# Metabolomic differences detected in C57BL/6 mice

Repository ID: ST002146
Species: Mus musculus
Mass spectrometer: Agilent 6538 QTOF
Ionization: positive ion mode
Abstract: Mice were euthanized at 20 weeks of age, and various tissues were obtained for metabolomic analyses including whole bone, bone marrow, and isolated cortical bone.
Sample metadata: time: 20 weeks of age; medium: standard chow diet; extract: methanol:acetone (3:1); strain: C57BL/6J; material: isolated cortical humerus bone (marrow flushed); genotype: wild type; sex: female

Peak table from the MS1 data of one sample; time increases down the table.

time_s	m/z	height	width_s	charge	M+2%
401	146.014	2.0e3	23	-	-
401	279.927	1.2e3	23	-	-
401	173.076	1.1e3	69	-	-
402	214.136	3.6e3	84	-	-
402	366.137	2.2e3	11	-	-
402	279.078	1.5e3	20	-	-
402	701.551	1.3e3	7	-	-
403	579.838	5.5e3	7	1	-
403	725.546	4.3e3	7	-	-
403	123.962	3.7e3	14	-	-
403	149.021	2.6e3	20	-	-
403	198.121	2.3e3	41	-	-
403	127.959	1.6e3	15	-	-
403	130.954	1.4e3	20	-	-
403	389.243	1.3e3	19	-	-
403	218.103	1.1e3	10	-	-
405	158.959	2.2e3	63	-	-
405	248.861	1.2e3	12	-	-
405	129.929	1.2e3	14	-	-
405	395.872	1.2e3	12	-	-
405	333.995	1.1e3	22	-	-
406	161.101	1.9e3	75	-	-
406	349.176	1.2e3	12	-	-
406	243.936	1.2e3	31	-	-
406	186.100	1.2e3	14	-	-
406	211.943	1.0e3	33	-	-
407	276.094	5.0e3	10	1	-
407	135.098	1.4e3	10	-	-
409	221.030	1.6e3	8	-	-
409	300.060	1.5e3	10	-	-
410	200.079	2.1e3	11	-	-
410	658.299	1.4e3	7	-	-
411	116.947	3.1e3	33	-	-
411	226.152	2.8e3	60	-	-
411	531.240	1.5e3	7	-	-
411	245.133	1.4e3	15	-	-
411	177.918	1.4e3	20	-	-
411	215.859	1.3e3	59	-	-
411	256.066	1.0e3	18	-	-
413	217.097	4.9e3	14	-	-
413	480.338	4.4e3	7	-	-
413	104.954	3.2e3	22	-	-
413	117.957	3.2e3	79	-	-
413	570.346	2.7e3	12	-	-
413	502.323	1.5e3	7	-	-
413	199.125	1.3e3	18	-	-
413	331.996	1.2e3	27	-	-
413	589.305	1.0e3	12	-	-
414	566.317	4.0e3	11	-	-
414	545.336	2.9e3	12	-	-
414	154.903	1.5e3	15	-	-
414	203.145	1.4e3	16	-	-
414	572.358	1.3e3	7	-	-
414	311.628	1.1e3	7	-	-
414	151.935	1.0e3	20	-	-
414	278.892	1.0e3	26	-	-
415	612.321	2.7e3	12	1	-
417	601.850	5.1e3	8	2	-
417	240.095	3.5e3	14	-	-
417	614.336	3.1e3	5	-	-
417	548.362	3.1e3	8	-	-
417	612.312	2.5e3	11	1	-
417	267.261	2.4e3	8	-	-
417	410.551	1.9e3	11	-	-
417	189.134	1.2e3	35	-	-
418	115.960	6.2e3	53	-	-
418	562.318	2.7e3	8	-	-
418	349.176	1.2e3	10	-	-
418	254.866	1.2e3	10	-	-
418	112.046	1.1e3	12	-	-
420	128.960	4.9e3	102	-	-
420	510.352	3.1e3	5	-	-
420	281.658	2.9e3	10	-	-
420	171.182	1.0e3	30	-	-
421	141.953	4.8e3	29	-	-
421	459.241	3.8e3	5	-	-
421	542.311	3.6e3	12	-	-
421	184.070	3.4e3	18	-	-
421	140.540	2.2e3	11	-	-
421	266.624	2.1e3	7	-	-
421	237.987	1.9e3	10	-	-
421	280.073	1.6e3	15	-	-
422	586.304	5.1e3	8	-	-
422	314.027	5.0e3	8	-	-
422	534.291	4.2e3	7	-	-
422	239.234	4.0e3	5	-	-
422	596.257	3.3e3	7	-	-
422	603.292	3.2e3	8	-	-
422	316.021	2.6e3	10	-	-
422	148.529	1.9e3	14	-	-
422	598.255	1.8e3	7	-	-
422	250.856	1.5e3	27	-	-
422	313.029	1.2e3	11	-	-
424	494.319	3.3e3	10	-	-
424	193.923	3.0e3	27	-	-
424	161.106	1.8e3	27	-	-
424	240.235	1.4e3	11	-	-
425	305.154	2.4e3	25	-	-
425	111.513	1.5e3	14	-	-
426	425.224	2.9e3	10	3	-
